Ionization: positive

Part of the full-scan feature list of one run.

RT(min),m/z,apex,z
7.18,594.283,2.2e1,-
7.18,107.085,2.1e1,-
7.18,239.185,1.9e1,-
7.18,718.400,1.4e1,-
7.19,387.156,3.6e1,-
7.19,277.213,2.9e1,-
7.19,186.965,2.0e1,-
7.19,265.221,1.8e1,-
7.19,171.107,1.5e1,-
7.19,315.239,1.3e1,-
7.19,236.175,1.2e1,-
7.20,505.358,5.7e1,1
7.20,307.093,4.4e1,1
7.20,621.443,4.2e1,-
7.20,680.450,3.7e1,-
7.20,487.338,3.5e1,-
7.20,1092.516,2.7e1,-
7.20,382.157,2.3e1,-
7.20,681.421,5.6e1,-
7.20,661.282,3.8e1,-
7.20,125.099,1.3e1,-
7.21,235.174,5.1e1,-
7.21,177.132,4.9e1,-
7.21,135.120,2.7e1,-
7.22,661.292,4.1e1,-
7.22,558.186,1.6e1,-
7.23,557.167,3.4e1,-
7.25,186.956,2.4e1,-
7.25,598.328,2.2e1,-
7.26,676.236,1.6e1,-
7.26,675.259,1.7e1,-
7.26,315.230,1.7e1,-
7.27,102.093,2.5e1,-
7.28,155.001,3.0e1,-
7.28,319.984,1.5e1,-
7.29,616.288,2.7e1,-
7.30,186.963,3.8e1,-
7.33,115.968,1.9e1,-
7.33,139.992,1.4e1,-
7.34,112.017,3.4e1,-
7.36,155.005,2.7e1,-
7.37,186.959,4.4e1,-
7.38,158.005,2.1e1,-
7.42,111.982,1.8e1,-
7.43,185.992,1.4e1,-
7.44,128.954,4.0e1,-
7.44,110.020,2.8e1,-
7.44,201.015,2.4e1,-
7.44,100.507,1.9e1,-
7.46,130.968,4.9e1,-
7.46,100.510,1.8e1,-
7.47,211.133,1.5e1,-
7.48,323.085,3.4e1,-
7.49,102.093,2.1e1,-
7.49,115.964,1.5e1,-
7.50,111.984,1.9e1,-
7.51,201.010,1.8e1,-
7.51,169.985,1.5e1,-
7.53,133.105,2.4e1,-
7.53,489.356,1.9e1,-
7.53,1705.114,1.4e1,-
7.55,376.310,4.2e1,-
7.55,348.275,4.1e1,-
7.55,481.317,2.4e1,-
7.55,179.147,1.7e1,-
7.55,123.120,1.5e1,-
7.55,614.303,1.4e1,-
7.55,193.123,1.2e1,-
7.56,112.019,2.7e1,-
7.56,508.376,2.5e1,-
7.56,996.458,1.2e1,-
7.57,141.963,6.3e1,-
7.57,387.169,5.8e1,-
7.57,308.095,2.0e1,-
7.58,686.452,1.5e1,-
7.59,123.116,2.0e1,-
7.59,324.088,1.7e1,-
7.59,377.320,1.3e1,-
7.60,313.241,2.3e1,-
7.60,115.968,1.3e1,-
7.61,171.105,1.8e1,-
7.61,779.299,1.6e1,-
7.62,426.182,2.7e1,-
7.62,297.236,2.0e1,-
7.62,107.089,1.8e1,-
7.63,778.302,1.4e1,-
7.64,177.130,5.8e1,-
7.64,685.456,5.8e1,-
7.64,135.119,5.8e1,-
7.64,480.228,5.2e1,-
7.64,159.121,5.0e1,-
7.64,596.323,4.6e1,-
7.64,1097.568,2.8e1,-
7.64,699.441,2.4e1,-
7.64,125.101,1.7e1,-
7.64,507.369,6.3e1,-
7.64,683.475,5.8e1,1
7.64,596.313,4.7e1,-
7.64,1100.584,3.1e1,-
7.64,713.422,3.0e1,-
7.64,107.085,2.6e1,-
7.64,625.467,2.2e1,-
7.64,583.348,2.1e1,-
7.64,239.072,2.1e1,-
7.64,111.081,1.2e1,-
7.65,362.293,5.9e1,-
7.65,348.280,5.5e1,-
7.65,376.314,4.8e1,-
7.65,167.146,3.4e1,-
7.65,597.328,3.1e1,-
7.65,171.101,2.2e1,-
7.65,604.321,1.6e1,-
7.66,121.100,3.8e1,-
7.66,496.218,3.5e1,-
7.66,389.170,3.3e1,-
7.66,105.072,3.0e1,-
7.66,147.117,2.6e1,-
7.66,982.484,2.2e1,-
7.66,123.080,1.6e1,-
7.67,1461.497,2.5e1,-
7.67,865.385,2.4e1,-
7.67,323.095,1.3e1,-
7.69,497.236,2.4e1,-
7.69,102.090,1.6e1,-
7.70,486.246,3.1e1,-
7.70,481.255,2.9e1,-
7.71,215.169,2.0e1,-
7.71,109.105,1.6e1,-
7.72,267.118,3.0e1,-
7.72,504.217,1.2e1,-
7.74,270.090,3.7e1,-
7.74,310.097,2.6e1,-
7.74,295.235,1.3e1,-
7.75,119.089,6.7e1,-
7.75,273.084,5.8e1,-
7.75,487.244,5.7e1,-
7.75,135.117,5.3e1,-
7.75,452.224,5.1e1,-
7.75,268.082,5.0e1,-
7.75,749.312,4.7e1,-
7.75,121.104,3.4e1,-
7.75,239.068,2.0e1,-
7.75,1705.060,1.5e1,-
7.75,201.007,1.5e1,-
7.75,115.079,1.3e1,-
7.75,137.133,6.6e1,-
7.81,155.003,2.8e1,-
7.81,117.957,1.3e1,-
7.82,186.965,3.5e1,-
7.84,139.989,1.9e1,-
7.85,680.256,2.6e1,-
7.86,110.020,2.6e1,-
7.86,161.138,2.1e1,-
7.87,513.286,3.2e1,-
7.88,257.231,5.8e1,-
7.88,603.363,1.8e1,-
7.88,609.311,1.4e1,-
7.88,241.888,1.2e1,-
7.89,100.509,2.3e1,-
7.89,102.092,2.2e1,-
7.89,293.218,1.9e1,-
7.89,275.209,1.2e1,-
7.90,607.309,5.5e1,-
7.90,636.239,3.4e1,-
7.90,179.149,1.3e1,-
7.91,547.300,3.8e1,-
7.92,186.958,3.5e1,-
7.92,231.047,1.7e1,-
7.92,110.017,1.7e1,-
7.92,111.521,1.4e1,-
7.92,529.289,1.9e1,-
7.92,637.229,1.6e1,-
7.92,258.892,1.3e1,-
7.93,547.288,3.8e1,-
7.93,299.243,3.4e1,-
7.93,158.007,1.6e1,-
7.94,302.259,3.0e1,-
7.94,637.248,2.8e1,-
7.94,115.968,2.4e1,-
7.94,641.245,2.0e1,-
7.94,114.974,1.5e1,-
7.95,513.293,3.2e1,-
7.95,155.002,3.0e1,-
7.96,551.314,3.8e1,-
7.97,682.279,2.7e1,-
7.97,679.264,2.5e1,-
7.97,311.222,1.7e1,-
7.98,602.358,4.6e1,-
7.98,505.282,3.5e1,-
7.98,311.228,1.4e1,-
7.99,680.266,4.9e1,-
7.99,186.965,3.2e1,-
7.99,143.963,1.8e1,-
8.00,283.247,5.3e1,-
8.00,679.278,3.2e1,-
8.00,487.290,2.2e1,-
8.00,273.220,1.7e1,-
8.00,566.305,1.3e1,-
8.02,608.311,2.4e1,-
8.03,485.292,3.0e1,-
8.03,201.012,2.3e1,-
8.03,698.277,1.8e1,-
8.03,111.524,1.4e1,-
8.04,485.299,2.4e1,-
8.04,158.007,2.2e1,-
8.04,312.125,1.6e1,-
8.05,299.243,5.1e1,-
8.05,112.960,1.7e1,-
8.08,679.264,1.6e1,-
8.08,100.510,1.9e1,-
8.09,111.983,1.8e1,-
8.12,186.963,4.6e1,-
8.13,115.964,1.6e1,-
8.14,130.969,5.1e1,-
8.18,185.992,1.4e1,-
8.19,115.968,2.3e1,-
8.20,171.993,1.8e1,-
8.20,303.882,1.2e1,-
8.21,117.962,1.6e1,-
8.22,155.005,2.3e1,-
8.22,139.985,2.1e1,-
8.25,110.020,3.0e1,-
8.25,130.008,1.3e1,-
8.25,201.015,2.1e1,-
8.27,228.203,4.6e1,-
8.27,111.986,2.1e1,-
8.28,158.004,2.1e1,-
8.31,111.522,1.3e1,-
8.32,112.017,4.9e1,-
8.33,182.986,2.7e1,-
8.35,142.966,1.6e1,-
8.36,128.955,4.7e1,-
8.40,155.001,3.9e1,-
8.41,140.996,1.2e1,-
8.42,130.968,4.6e1,-
8.42,115.967,2.3e1,-
8.43,241.894,2.0e1,-
8.44,201.012,2.2e1,-
8.44,139.993,2.1e1,-
8.44,102.092,2.1e1,-
8.45,110.021,2.3e1,-
8.47,186.965,4.2e1,-
8.52,143.958,2.0e1,-
8.53,110.021,2.6e1,-
8.54,186.959,4.7e1,-
8.54,241.887,1.8e1,-
8.54,169.979,1.6e1,-
8.54,159.971,1.4e1,-
8.56,143.965,2.3e1,-
8.56,111.987,2.2e1,-
8.57,265.108,2.1e1,-
8.59,111.982,2.0e1,-
8.60,186.961,4.1e1,-
8.60,155.001,3.7e1,-
8.61,184.991,1.9e1,-
8.61,185.982,1.2e1,-
8.62,497.312,2.2e1,-
8.65,182.985,3.0e1,-
8.68,130.970,4.6e1,-
8.69,102.093,1.6e1,-
8.70,143.961,1.6e1,-
8.71,102.087,1.6e1,-
8.72,130.967,4.1e1,-
8.73,139.996,1.4e1,-
8.74,110.018,2.4e1,-
8.79,128.955,4.6e1,-
8.81,102.092,2.0e1,-
8.82,128.952,4.2e1,-
8.83,111.984,1.8e1,-
8.84,258.897,2.2e1,-
8.85,139.992,2.8e1,-
8.85,158.005,1.6e1,-
8.86,113.966,5.7e1,-
8.87,201.013,2.5e1,-
8.92,169.983,1.5e1,-
8.93,186.963,4.5e1,-
8.93,143.963,2.1e1,-
8.95,275.203,2.6e1,-
8.95,114.970,1.4e1,-
8.96,111.981,2.6e1,-
8.96,155.004,2.6e1,-
8.98,115.969,1.8e1,-
8.99,185.990,1.6e1,-
8.99,171.996,1.4e1,-
9.00,158.005,2.0e1,-
9.01,425.145,2.4e1,-
9.02,474.255,6.3e1,1
9.02,130.968,3.8e1,-
9.02,487.118,2.4e1,-
9.03,486.104,3.8e1,-
9.04,467.245,2.9e1,-
9.05,143.959,1.6e1,-
9.07,100.509,2.8e1,-
9.07,110.020,2.6e1,-
9.07,186.958,3.2e1,-
9.07,201.011,2.0e1,-
9.08,147.069,1.7e1,-
9.09,186.963,3.5e1,-
9.09,410.177,2.5e1,-
9.10,128.953,4.6e1,-
9.12,474.246,5.9e1,-
9.12,139.991,2.2e1,-
9.12,106.074,1.3e1,-
9.13,791.376,2.3e1,-
9.13,425.143,2.3e1,-
9.13,241.895,2.0e1,-
9.15,130.971,4.1e1,-
9.18,419.233,4.5e1,-
9.19,433.247,6.3e1,-
9.20,267.128,6.3e1,-
9.20,186.962,3.6e1,-
9.21,369.173,3.0e1,-
9.21,185.990,1.7e1,-
9.22,488.275,3.0e1,-
9.22,791.401,2.7e1,-
9.22,795.333,2.4e1,-
9.22,102.094,2.1e1,-
9.23,486.099,5.3e1,-
9.24,130.972,4.3e1,-
9.26,130.968,4.4e1,-
9.29,186.961,3.5e1,-
9.29,110.020,3.2e1,-
9.29,158.007,1.7e1,-
9.29,201.008,2.3e1,-
9.29,139.975,1.5e1,-
9.30,115.968,2.0e1,-
9.31,241.896,1.7e1,-
9.34,387.192,3.1e1,-
9.34,182.985,2.4e1,-
9.34,115.968,2.0e1,1
9.35,112.962,1.4e1,-
9.35,140.997,1.2e1,-
9.36,111.521,1.8e1,-
9.38,112.016,4.3e1,-
9.40,114.974,1.4e1,-
9.42,186.964,4.0e1,-
9.42,155.006,3.1e1,-
9.42,111.985,2.4e1,-
9.42,184.987,1.9e1,-
9.44,139.990,2.3e1,-
9.45,111.524,1.4e1,-
9.45,186.960,4.0e1,-
9.48,182.989,2.0e1,-
9.48,112.964,1.5e1,-
9.49,155.001,2.9e1,-
9.50,115.968,1.8e1,-
9.51,112.521,1.5e1,-
9.52,186.964,4.2e1,-
9.54,169.985,1.5e1,-
9.55,128.956,5.6e1,-
9.56,158.006,1.9e1,-
9.60,182.983,2.5e1,-
9.60,139.992,2.5e1,-
9.60,130.011,1.2e1,-
9.61,111.984,2.4e1,-
9.61,159.970,1.6e1,-
9.63,115.966,2.6e1,-
9.63,143.965,2.0e1,-
9.64,130.968,4.1e1,-
9.66,114.967,1.3e1,-
9.67,130.972,3.5e1,-
9.72,140.997,1.3e1,-
9.72,113.015,1.3e1,-
9.74,139.989,3.0e1,-
9.74,275.207,2.5e1,-
9.76,184.989,2.4e1,-
9.77,111.523,1.5e1,-
9.79,130.971,3.6e1,-
9.81,186.965,3.8e1,-
9.82,128.957,4.6e1,-
9.82,110.020,3.3e1,-
9.82,201.013,2.2e1,-
9.83,182.986,2.6e1,-
9.83,111.972,1.5e1,-
9.88,128.954,3.9e1,-
9.88,184.989,1.9e1,-
9.89,182.981,2.3e1,-
9.89,201.006,2.0e1,-
9.89,117.960,1.3e1,-
9.91,111.519,1.5e1,-
9.95,139.992,3.2e1,-
9.96,115.970,2.3e1,-
9.96,241.891,2.2e1,-
9.99,183.084,3.9e1,-
10.00,128.954,3.6e1,-
10.00,415.217,3.4e1,-
10.00,140.995,1.6e1,-
10.02,100.510,3.3e1,-
10.02,102.095,1.9e1,-
10.02,184.994,1.8e1,-
10.03,201.015,1.5e1,-
10.05,113.017,1.6e1,-
10.05,135.119,1.6e1,-
10.05,346.304,3.9e1,-
10.05,158.006,1.8e1,-
10.06,360.321,3.2e1,-
10.06,112.960,2.1e1,-
10.07,460.272,1.8e1,-
10.09,115.965,2.1e1,-
10.10,337.241,3.4e1,-
